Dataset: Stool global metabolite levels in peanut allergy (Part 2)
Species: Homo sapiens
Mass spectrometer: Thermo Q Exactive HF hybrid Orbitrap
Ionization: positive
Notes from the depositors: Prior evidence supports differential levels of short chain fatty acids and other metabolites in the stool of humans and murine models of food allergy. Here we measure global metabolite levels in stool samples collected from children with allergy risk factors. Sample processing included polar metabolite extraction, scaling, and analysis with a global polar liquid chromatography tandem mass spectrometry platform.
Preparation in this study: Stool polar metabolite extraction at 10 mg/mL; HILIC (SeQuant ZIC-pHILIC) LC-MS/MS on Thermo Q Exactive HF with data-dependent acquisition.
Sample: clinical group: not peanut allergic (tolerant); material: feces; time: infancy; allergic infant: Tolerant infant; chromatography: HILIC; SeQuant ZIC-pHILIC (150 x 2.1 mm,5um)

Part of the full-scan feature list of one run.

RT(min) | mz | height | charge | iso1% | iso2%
14.20 | 214.0903 | 1.7e5 | - | - | -
14.20 | 146.1178 | 1.7e5 | - | - | -
14.20 | 180.1229 | 1.6e5 | - | - | -
14.20 | 354.2853 | 1.4e5 | - | - | -
14.22 | 227.0993 | 2.1e5 | - | - | -
14.25 | 233.1241 | 3.3e5 | - | - | -
14.25 | 232.1657 | 1.5e5 | - | - | -
14.25 | 217.1069 | 1.2e5 | - | - | -
14.27 | 105.0704 | 4.9e5 | - | - | -
14.27 | 228.1600 | 3.5e5 | - | - | -
14.27 | 223.1449 | 2.3e5 | - | - | -
14.29 | 309.1638 | 2.1e5 | - | - | -
14.29 | 115.0950 | 1.3e5 | - | - | -
14.31 | 125.0707 | 2.5e5 | - | - | -
14.31 | 169.0973 | 2.0e5 | - | - | -
14.31 | 224.1864 | 1.9e5 | - | - | -
14.31 | 154.0740 | 1.3e5 | - | - | -
14.34 | 136.0971 | 4.4e5 | - | - | -
14.34 | 423.2247 | 3.2e5 | - | - | -
14.34 | 309.1666 | 2.7e5 | - | - | -
14.34 | 423.2288 | 2.6e5 | - | - | -
14.34 | 212.8737 | 2.2e5 | - | - | -
14.34 | 167.1180 | 2.1e5 | - | - | -
14.34 | 235.1184 | 1.9e5 | - | - | -
14.34 | 97.9919 | 1.9e5 | - | - | -
14.34 | 130.0865 | 1.3e5 | - | - | -
14.34 | 208.6532 | 1.3e5 | - | - | -
14.36 | 86.0970 | 1.7e5 | - | - | -
14.36 | 175.1443 | 1.6e5 | - | - | -
14.36 | 215.1467 | 1.3e5 | - | - | -
14.36 | 355.1228 | 1.2e5 | - | - | -
14.39 | 214.1393 | 3.5e5 | - | - | -
14.39 | 161.1286 | 1.7e5 | - | - | -
14.39 | 88.0762 | 1.7e5 | - | - | -
14.41 | 212.8744 | 4.0e5 | - | - | -
14.41 | 212.0289 | 3.5e5 | - | - | -
14.41 | 145.0703 | 1.5e5 | - | - | -
14.41 | 152.1073 | 1.5e5 | - | - | -
14.43 | 300.3387 | 7.4e5 | - | - | -
14.43 | 135.1019 | 5.6e5 | - | - | -
14.43 | 423.2728 | 4.2e5 | - | - | -
14.43 | 163.1331 | 2.9e5 | - | - | -
14.43 | 256.1030 | 2.1e5 | - | - | -
14.43 | 121.7724 | 1.7e5 | - | - | -
14.43 | 96.2149 | 1.6e5 | - | - | -
14.43 | 70.6881 | 1.2e5 | - | - | -
14.45 | 70.0656 | 7.8e5 | - | - | -
14.45 | 212.2502 | 3.5e5 | - | - | -
14.45 | 213.0861 | 2.9e5 | - | - | -
14.45 | 203.2229 | 1.8e5 | - | - | -
14.45 | 213.1062 | 1.6e5 | - | - | -
14.45 | 195.0635 | 1.4e5 | - | - | -
14.48 | 125.0708 | 5.1e5 | - | - | -
14.48 | 225.4116 | 2.8e5 | - | - | -
14.48 | 212.1784 | 2.7e5 | - | - | -
14.48 | 211.4640 | 2.6e5 | - | - | -
14.48 | 212.8181 | 2.2e5 | - | - | -
14.48 | 84.0809 | 2.0e5 | - | - | -
14.48 | 226.9020 | 2.0e5 | - | - | -
14.50 | 256.1281 | 6.1e5 | - | - | -
14.50 | 423.2688 | 4.5e5 | - | - | -
14.50 | 154.0733 | 3.2e5 | - | - | -
14.50 | 226.2770 | 2.6e5 | - | - | -
14.50 | 107.8697 | 1.3e5 | - | - | -
14.53 | 147.1378 | 3.0e5 | - | - | -
14.53 | 147.1402 | 2.1e5 | - | - | -
14.55 | 268.1778 | 4.6e5 | - | - | -
14.55 | 167.1181 | 3.5e5 | - | - | -
14.55 | 122.0970 | 3.2e5 | - | - | -
14.55 | 196.1099 | 2.1e5 | - | - | -
14.55 | 211.1793 | 1.9e5 | - | - | -
14.55 | 225.0989 | 1.8e5 | - | - | -
14.57 | 211.4068 | 5.9e5 | - | - | -
14.57 | 70.0650 | 5.8e5 | - | - | -
14.57 | 268.1755 | 5.5e5 | - | - | -
14.57 | 212.8763 | 4.8e5 | - | - | -
14.57 | 438.2878 | 1.8e5 | - | - | -
14.60 | 451.3006 | 4.8e5 | 1 | 16 | -
14.60 | 451.3048 | 4.3e5 | 1 | 18 | -
14.60 | 211.4095 | 3.1e5 | - | - | -
14.60 | 152.1074 | 2.4e5 | - | - | -
14.60 | 214.0905 | 1.7e5 | - | - | -
14.60 | 210.1239 | 1.2e5 | - | - | -
14.62 | 437.2896 | 5.0e5 | 1 | 17 | -
14.62 | 256.1301 | 4.5e5 | - | - | -
14.62 | 225.3517 | 3.7e5 | 3 | 24 | -
14.62 | 212.1750 | 3.6e5 | - | - | -
14.62 | 270.1453 | 3.3e5 | - | - | -
14.62 | 235.1247 | 2.8e5 | - | - | -
14.62 | 150.0916 | 1.8e5 | - | - | -
14.64 | 437.2851 | 7.9e5 | 1 | 11 | -
14.64 | 225.3484 | 5.7e5 | - | - | -
14.64 | 84.0812 | 2.4e5 | - | - | -
14.64 | 235.1189 | 1.9e5 | - | - | -
14.64 | 226.1043 | 1.9e5 | - | - | -
14.64 | 212.1816 | 1.3e5 | - | - | -
14.66 | 226.9661 | 5.4e5 | - | - | -
14.66 | 212.2513 | 3.6e5 | - | - | -
14.66 | 437.2453 | 2.4e5 | - | - | -
14.66 | 249.1402 | 2.0e5 | - | - | -
